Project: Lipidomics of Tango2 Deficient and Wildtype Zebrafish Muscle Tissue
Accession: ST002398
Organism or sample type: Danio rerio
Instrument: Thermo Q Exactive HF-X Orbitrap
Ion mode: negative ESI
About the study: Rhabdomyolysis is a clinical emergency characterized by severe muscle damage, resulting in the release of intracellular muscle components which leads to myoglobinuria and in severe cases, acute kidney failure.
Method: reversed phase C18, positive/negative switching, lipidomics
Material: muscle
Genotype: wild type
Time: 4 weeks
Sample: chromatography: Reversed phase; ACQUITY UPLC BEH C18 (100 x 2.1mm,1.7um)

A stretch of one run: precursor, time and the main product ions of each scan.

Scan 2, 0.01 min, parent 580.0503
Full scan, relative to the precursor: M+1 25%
	60.9223; 1
	367.0355; 8
	465.9459; 1
	491.0486; 2
	536.3584; 1
	559.0341; 2
	560.0505; 1
	580.0503; 100

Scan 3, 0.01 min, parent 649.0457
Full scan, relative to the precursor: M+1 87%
	60.9218; 3
	60.9251; 3
	98.0682; 1
	167.0309; 1
	201.1703; 1
	213.0149; 3
	347.0128; 2
	387.0279; 2
	435.0231; 20
	555.3090; 1
	580.0491; 2
	599.0547; 2
	629.0322; 3
	649.0461; 100

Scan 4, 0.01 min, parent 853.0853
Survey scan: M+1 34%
	60.9606; 13
	66.0481; 13
	200.1561; 11
	213.0134; 28
	218.9641; 40
	299.2883; 11
	413.9825; 14
	492.9423; 14
	841.8328; 12
	853.0854; 100

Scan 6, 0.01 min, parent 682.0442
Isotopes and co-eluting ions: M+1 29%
	60.9180; 7
	60.9211; 9
	130.9158; 5
	143.0109; 21
	213.0142; 38
	229.0097; 8
	239.0113; 6
	286.9372; 4
	424.9232; 6
	441.4689; 5
	449.9544; 5
	453.0342; 100
	650.0524; 13
	682.0433; 59

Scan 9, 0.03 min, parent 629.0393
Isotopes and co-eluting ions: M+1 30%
	60.9224; 3
	60.9259; 2
	203.0131; 2
	301.7108; 3
	349.7977; 2
	354.6924; 2
	382.0322; 2
	481.0137; 2
	550.0621; 2
	629.0394; 100

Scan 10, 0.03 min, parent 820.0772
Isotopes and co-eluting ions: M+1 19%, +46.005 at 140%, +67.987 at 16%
	204.9671; 20
	219.0710; 29
	219.0959; 46
	365.3281; 19
	669.7852; 19
	820.0800; 100

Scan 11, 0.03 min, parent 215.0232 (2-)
	125.8725; 100
	126.8802; 6
	157.8625; 30
	170.8703; 4
	182.8598; 8

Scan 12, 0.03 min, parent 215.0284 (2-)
	125.8725; 100
	126.8807; 6
	157.8626; 32
	182.8593; 10

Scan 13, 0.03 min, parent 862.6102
	60.9206; 94
	213.0144; 100
	236.1635; 46
	275.8159; 47
	386.4085; 47
	423.1395; 40
	470.0251; 44
	701.5524; 60
	701.6625; 53

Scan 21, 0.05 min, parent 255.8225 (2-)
	219.8454; 100

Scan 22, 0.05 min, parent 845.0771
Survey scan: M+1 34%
	203.0370; 31
	218.0797; 100
	218.1069; 83
	432.0121; 32
	845.0751; 85

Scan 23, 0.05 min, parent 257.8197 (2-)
	219.8454; 48
	221.8424; 100

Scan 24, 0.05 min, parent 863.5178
	107.8904; 65
	200.7609; 58
	213.0140; 100
	275.1174; 55
	277.7217; 58
	338.7238; 68
	379.9943; 57
	399.9485; 62
	542.9724; 62
	751.1000; 57
	791.3150; 62

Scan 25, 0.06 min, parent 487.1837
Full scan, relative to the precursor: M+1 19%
	73.0396; 68
	85.0401; 10
	259.1067; 100
	474.8131; 8
	487.1835; 69

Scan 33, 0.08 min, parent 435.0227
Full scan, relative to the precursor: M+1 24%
	60.9237; 1
	152.9949; 1
	216.0824; 1
	279.0502; 1
	307.0017; 1
	327.0062; 3
	347.0121; 2
	349.9631; 1
	367.0186; 1
	395.0118; 1
	415.0214; 2
	435.0233; 100

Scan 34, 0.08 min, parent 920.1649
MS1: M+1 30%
	83.9419; 22
	85.8870; 24
	108.9785; 24
	219.0680; 100
	330.7123; 27
	587.8687; 25
	896.0273; 27
	920.1696; 31

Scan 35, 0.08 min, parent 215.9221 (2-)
	125.8725; 100
	126.8805; 8
	157.8626; 29
	170.8705; 5

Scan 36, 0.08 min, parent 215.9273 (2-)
	125.8725; 100
	126.8804; 9
	157.8626; 31

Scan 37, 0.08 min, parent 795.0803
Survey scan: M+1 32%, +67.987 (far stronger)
	60.9201; 54
	584.0874; 28
	687.1498; 31
	701.9559; 34
	702.0781; 38
	795.0741; 100

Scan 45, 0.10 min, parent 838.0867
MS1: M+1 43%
	76.0805; 12
	92.9549; 14
	125.0668; 13
	160.0374; 12
	215.7641; 100
	399.7068; 14
	590.4050; 14
	838.0826; 39

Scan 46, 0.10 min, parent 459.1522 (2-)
	60.9233; 5
	215.7149; 7
	215.7465; 24
	245.0907; 100
	246.9419; 4
	301.6534; 5
	459.1527; 21

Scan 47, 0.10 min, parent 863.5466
	83.9196; 20
	101.8864; 23
	107.0484; 22
	213.0139; 43
	218.9918; 100
	229.2202; 22
	435.0201; 25
	665.5460; 22

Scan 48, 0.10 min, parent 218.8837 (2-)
	60.5599; 25
	61.9873; 28
	127.8689; 20
	128.8701; 30
	129.8664; 62
	132.9903; 19
	135.0252; 19
	142.9922; 19
	158.8924; 22
	160.8412; 75
	166.8655; 20
	170.9866; 29
	172.8834; 23
	174.9895; 100
	175.0365; 33
	184.8765; 38
	198.9817; 44
	199.0005; 28
	201.8346; 80
	201.8798; 26
	202.8868; 51

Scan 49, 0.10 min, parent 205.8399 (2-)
	125.8725; 100
	157.8626; 27
	160.8417; 28
	161.8495; 25

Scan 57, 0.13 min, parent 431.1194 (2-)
	56.6914; 7
	60.6232; 13
	71.8891; 8
	104.6485; 8
	152.9946; 15
	173.0576; 31
	187.0968; 10
	199.0371; 67
	217.5831; 49
	231.0085; 8
	231.0752; 100
	291.7538; 8
	301.6642; 9
	391.0000; 15
	411.0053; 28
	431.1190; 17

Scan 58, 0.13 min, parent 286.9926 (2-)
	60.5677; 3
	60.5707; 3
	77.8623; 3
	97.4028; 3
	116.9275; 3
	178.3162; 3
	178.9872; 2
	179.1163; 3
	219.0533; 10
	219.0791; 4
	226.9942; 4
	236.9957; 8
	261.6727; 3
	266.9849; 15
	277.3994; 3
	286.9928; 100
	301.7074; 3

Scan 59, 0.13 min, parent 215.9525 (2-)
	125.8725; 100
	126.8805; 7
	157.8626; 30
	170.8707; 4

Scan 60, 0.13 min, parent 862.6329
	213.0144; 41
	219.0669; 100
	505.1822; 26
	620.4116; 26

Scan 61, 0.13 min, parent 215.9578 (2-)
	125.8724; 100
	126.8805; 7
	157.8625; 32
	170.8707; 4

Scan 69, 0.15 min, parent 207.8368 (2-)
	125.8725; 50
	127.8695; 100
	157.8626; 15
	159.8596; 27
	162.8387; 41
	163.8466; 39

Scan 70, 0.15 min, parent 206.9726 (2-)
	75.0022; 6
	118.9922; 52
	125.8725; 29
	127.8695; 51
	157.8625; 9
	159.8596; 13
	162.8385; 20
	162.9824; 100
	163.8464; 22
	174.8609; 6
	206.9716; 27
	215.2351; 13

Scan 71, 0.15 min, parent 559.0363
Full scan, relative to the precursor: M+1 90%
	286.3011; 2
	471.0219; 2
	539.0276; 3
	559.0358; 100

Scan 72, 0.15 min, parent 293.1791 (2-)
	60.6028; 3
	96.9591; 51
	218.0621; 12
	252.9904; 4
	272.9958; 4
	293.1797; 100

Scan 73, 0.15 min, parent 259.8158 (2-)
	218.0455; 6
	221.8425; 100
	223.8393; 63

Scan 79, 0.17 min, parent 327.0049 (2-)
	51.4412; 2
	60.9287; 5
	81.0272; 2
	84.4644; 2
	114.3823; 2
	220.2313; 2
	286.9923; 9
	301.6439; 2
	307.0006; 25
	327.0055; 100

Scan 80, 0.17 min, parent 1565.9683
	119.0427; 77
	183.3258; 69
	183.3860; 73
	672.7783; 83
	702.5742; 87
	864.9382; 100

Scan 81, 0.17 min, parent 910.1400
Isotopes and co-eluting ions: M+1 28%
	136.2335; 19
	140.6067; 21
	169.5451; 18
	219.0384; 100
	315.2740; 18
	386.6252; 22
	873.0385; 20

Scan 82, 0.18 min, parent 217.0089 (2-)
	61.9875; 6
	125.8725; 10
	126.8734; 7
	127.8695; 100
	128.8774; 8
	145.0266; 9
	156.8946; 4
	159.8595; 30
	170.8869; 4
	172.8678; 5
	172.9926; 18
	181.8976; 5

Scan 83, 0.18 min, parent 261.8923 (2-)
	60.6034; 5
	99.9249; 7
	160.8419; 23
	184.8769; 5
	202.8869; 6
	210.8927; 8
	218.0167; 17
	219.8457; 100
	219.8704; 5
	220.8524; 6
	223.8393; 48
	224.9085; 9
	225.8370; 6
	228.9028; 20
	242.9189; 19
	243.8092; 5
	246.8691; 41
	261.8929; 56
	279.8565; 10

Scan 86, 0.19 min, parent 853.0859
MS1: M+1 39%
	60.9207; 17
	60.9238; 22
	112.0540; 11
	152.1880; 10
	160.1194; 10
	213.0155; 27
	455.9533; 10
	661.7109; 10
	701.5388; 13
	853.0860; 100

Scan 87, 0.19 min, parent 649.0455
	213.0165; 3
	218.9722; 4
	226.1866; 1
	236.7760; 1
	333.1749; 1
	347.0120; 2
	367.0209; 2
	367.0987; 1
	387.0186; 1
	434.0277; 2
	435.0227; 21
	452.3524; 1
	521.0197; 2
	629.0464; 3
	649.0458; 100

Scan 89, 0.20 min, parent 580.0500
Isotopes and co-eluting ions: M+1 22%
	58.0277; 1
	60.9237; 2
	127.8800; 1
	169.9056; 1
	227.0508; 1
	357.6701; 1
	367.0363; 9
	491.0513; 1
	559.0359; 2
	560.0425; 2
	580.0502; 100

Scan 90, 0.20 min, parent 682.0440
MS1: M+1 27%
	60.9197; 13
	143.0107; 22
	213.0139; 46
	239.0113; 10
	302.6813; 5
	453.0334; 100
	650.0595; 12
	682.0423; 50

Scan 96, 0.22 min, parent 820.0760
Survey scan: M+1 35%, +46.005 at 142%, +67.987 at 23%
	60.9265; 18
	71.0674; 8
	157.8616; 7
	215.0110; 14
	215.0358; 100
	245.0865; 6
	248.2004; 7
	571.5165; 7
	581.7658; 6
	820.0782; 44

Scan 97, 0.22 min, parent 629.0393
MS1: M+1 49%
	52.0033; 1
	60.9221; 2
	60.9253; 3
	180.8532; 1
	214.9698; 1
	214.9990; 8
	215.0347; 11
	215.0640; 2
	215.0917; 2
	629.0392; 100

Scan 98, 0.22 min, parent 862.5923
	213.0143; 27
	219.0654; 100
	380.2818; 22
	419.0353; 24
	450.1213; 24

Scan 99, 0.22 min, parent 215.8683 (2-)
	125.8725; 100
	126.8806; 8
	157.8625; 27

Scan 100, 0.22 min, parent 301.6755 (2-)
	53.7620; 12
	95.9457; 14
	96.9730; 16
	105.4098; 12
	111.6302; 15
	140.2997; 15
	191.7639; 13
	217.3467; 99
	219.6382; 15
	221.8432; 45
	223.8406; 17
	262.8820; 29
	263.8895; 100
	264.8798; 18
	265.8888; 49
	276.2183; 14

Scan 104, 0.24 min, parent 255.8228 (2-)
	219.8455; 100

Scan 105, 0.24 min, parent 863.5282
	118.0975; 16
	213.0155; 40
	218.1059; 100
	287.2758; 17
	459.1736; 17
	467.3338; 18
	508.3019; 17

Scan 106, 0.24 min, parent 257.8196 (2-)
	219.8454; 48
	221.8424; 100

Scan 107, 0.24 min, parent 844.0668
	80.1071; 73
	97.9277; 84
	104.8485; 100
	113.9201; 83
	235.7845; 90
	429.0009; 86

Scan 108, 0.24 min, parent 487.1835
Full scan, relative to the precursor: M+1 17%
	73.0397; 73
	85.0400; 10
	179.8670; 8
	259.1068; 100
	290.8701; 8
	487.1843; 67

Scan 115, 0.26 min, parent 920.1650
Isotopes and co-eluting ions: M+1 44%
	80.0579; 17
	215.9133; 100
	215.9395; 90
	251.7528; 22
	336.2052; 18
	705.3118; 17
	920.1600; 33

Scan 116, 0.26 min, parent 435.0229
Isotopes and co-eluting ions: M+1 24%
	60.9208; 1
	60.9241; 1
	152.9953; 1
	306.9947; 1
	327.0062; 3
	328.9846; 1
	329.9123; 1
	347.0112; 2
	395.0117; 1
	415.0225; 3
	435.0232; 100

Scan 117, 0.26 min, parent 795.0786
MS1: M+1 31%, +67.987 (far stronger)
	129.0367; 27
	399.7243; 31
	776.5429; 29
	795.0789; 100

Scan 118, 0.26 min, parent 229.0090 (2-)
	76.8194; 1
	80.9158; 29
	100.3335; 1
	125.8724; 14
	126.8805; 1
	157.8625; 4
	181.8970; 10
	182.8280; 2
	182.9547; 3
	184.8770; 3
	184.9230; 2
	185.0581; 2
	188.9964; 2
	202.8884; 6
	204.8839; 3
	209.0028; 3
	218.6609; 6
	229.0098; 100
	234.5947; 1
	237.4386; 1

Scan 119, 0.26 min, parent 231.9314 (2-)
	84.9380; 10
	99.9250; 38
	100.9327; 17
	115.9201; 29
	116.9277; 23
	127.8695; 100
	128.8775; 12
	129.9355; 13
	132.8672; 21
	134.0467; 17
	134.8648; 25
	142.9438; 13
	143.9516; 21
	144.9221; 9
	159.8599; 29
	175.9417; 41
	181.8968; 48
	183.8931; 9
	186.9346; 21
	187.9423; 28
	204.8841; 18
	218.6387; 16

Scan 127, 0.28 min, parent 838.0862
	62.9019; 14
	79.0161; 13
	102.0631; 13
	113.9451; 12
	133.9394; 12
	201.0485; 14
	215.7627; 100
	224.0891; 14
	413.9265; 14
	838.0904; 56

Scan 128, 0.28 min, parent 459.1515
	218.9713; 8
	218.9961; 8
	245.0908; 100
	356.3767; 4
	459.1516; 23
